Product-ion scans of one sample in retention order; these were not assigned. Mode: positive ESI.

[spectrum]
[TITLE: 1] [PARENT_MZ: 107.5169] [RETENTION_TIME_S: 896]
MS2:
[76.9976, 0.92]
[82.9711, 0.13]
[84.0331, 0.29]
[86.0042, 0.46]
[87.0024, 0.39]
[89.9378, 0.29]
[93.0183, 1.00]
[95.0116, 0.82]
[97.9559, 0.26]

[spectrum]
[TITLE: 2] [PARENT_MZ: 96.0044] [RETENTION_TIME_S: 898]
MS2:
[77.9969, 0.12]
[82.9962, 0.07]
[86.0046, 0.13]
[87.0037, 1.00]
[94.0666, 0.04]

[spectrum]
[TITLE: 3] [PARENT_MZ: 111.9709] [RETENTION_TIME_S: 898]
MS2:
[77.9976, 0.17]
[87.0036, 1.00]
[88.0039, 0.09]
[90.9467, 0.11]
[96.0089, 0.22]
[97.0093, 0.13]
[99.0133, 0.06]
[99.9474, 0.30]
[100.9435, 0.05]
[106.0149, 0.04]
[109.9430, 0.04]

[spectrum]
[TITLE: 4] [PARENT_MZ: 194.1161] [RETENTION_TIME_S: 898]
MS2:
[90.9442, 0.07]
[107.0509, 0.08]
[111.9819, 0.08]
[131.9480, 0.07]
[132.9576, 0.17]
[146.9751, 0.15]
[148.9887, 0.29]
[153.9817, 0.12]
[155.9761, 0.60]
[164.9845, 1.00]
[169.9328, 0.10]
[171.9889, 0.20]
[173.9856, 0.25]
[174.9835, 0.21]

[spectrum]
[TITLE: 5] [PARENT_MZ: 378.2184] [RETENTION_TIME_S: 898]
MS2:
[84.9585, 0.16]
[126.9839, 0.15]
[164.9740, 0.12]
[171.0354, 0.13]
[182.8934, 0.10]
[189.9910, 0.11]
[334.1606, 0.22]
[335.1631, 0.25]
[336.1741, 0.13]
[337.1836, 0.26]
[338.1830, 0.14]
[353.2039, 0.10]
[355.1971, 1.00]
[356.2030, 0.29]

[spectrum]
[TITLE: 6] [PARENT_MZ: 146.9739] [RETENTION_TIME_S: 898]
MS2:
[83.0584, 0.12]
[97.9903, 0.14]
[104.0124, 0.13]
[113.9621, 0.20]
[118.9683, 0.17]
[121.9641, 1.00]
[122.0180, 0.17]
[123.9660, 0.41]
[124.0115, 0.13]
[126.9735, 0.14]
[128.0739, 0.14]
[131.9638, 0.22]
[139.0215, 0.14]
[141.0141, 0.19]

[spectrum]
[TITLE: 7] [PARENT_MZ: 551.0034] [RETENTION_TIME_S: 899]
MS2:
[115.9582, 0.18]
[133.9697, 0.17]
[453.9507, 0.08]
[481.4537, 0.08]
[517.9796, 0.07]
[523.8711, 0.07]
[526.0059, 0.15]
[526.9953, 0.80]
[527.5045, 0.22]
[531.0331, 0.09]
[538.5031, 1.00]
[539.0032, 0.35]
[539.5053, 0.33]
[540.5022, 0.10]

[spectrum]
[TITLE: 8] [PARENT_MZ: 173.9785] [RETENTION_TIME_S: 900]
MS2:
[90.9023, 0.35]
[90.9472, 0.64]
[108.9572, 0.25]
[111.9818, 0.25]
[113.9639, 0.22]
[131.0017, 0.49]
[131.9340, 0.35]
[132.9581, 0.56]
[133.9273, 0.34]
[149.0102, 0.28]
[149.9623, 1.00]
[150.0132, 0.31]
[150.9694, 0.27]
[155.9750, 0.41]

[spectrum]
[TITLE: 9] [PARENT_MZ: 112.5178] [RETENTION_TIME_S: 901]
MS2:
[77.9990, 0.18]
[78.9983, 0.24]
[87.0033, 0.67]
[88.0038, 0.74]
[89.0015, 0.12]
[90.9469, 0.92]
[97.0097, 1.00]
[98.0087, 0.20]
[99.0121, 0.35]
[99.9466, 0.20]
[100.9448, 0.34]
[106.0150, 0.22]
[108.9564, 0.09]
[110.9434, 0.11]

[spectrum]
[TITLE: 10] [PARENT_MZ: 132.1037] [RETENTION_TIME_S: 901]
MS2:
[78.9956, 0.16]
[86.0946, 1.00]
[87.0021, 0.07]
[88.0033, 0.10]
[90.8992, 0.12]
[90.9466, 0.33]
[97.0104, 0.12]
[100.9424, 0.32]
[108.0391, 0.07]
[110.0030, 0.06]
[113.9610, 0.64]
[117.9590, 0.07]
[126.9684, 0.10]
[130.0853, 0.08]

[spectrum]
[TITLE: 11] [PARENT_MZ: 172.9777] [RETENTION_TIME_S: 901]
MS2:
[88.9530, 0.20]
[90.9459, 1.00]
[121.0073, 0.20]
[131.9305, 0.21]
[131.9711, 0.29]
[132.0037, 0.20]
[132.9551, 0.20]
[142.9486, 0.19]
[148.9730, 0.21]
[149.9593, 0.45]
[150.0098, 0.21]
[150.9663, 0.28]
[155.9697, 0.44]
[167.9720, 0.29]

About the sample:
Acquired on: maXis
Study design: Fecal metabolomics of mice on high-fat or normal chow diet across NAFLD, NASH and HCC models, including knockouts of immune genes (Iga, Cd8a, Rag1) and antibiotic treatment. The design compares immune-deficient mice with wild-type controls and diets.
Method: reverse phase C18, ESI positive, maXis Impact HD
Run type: blank
Title: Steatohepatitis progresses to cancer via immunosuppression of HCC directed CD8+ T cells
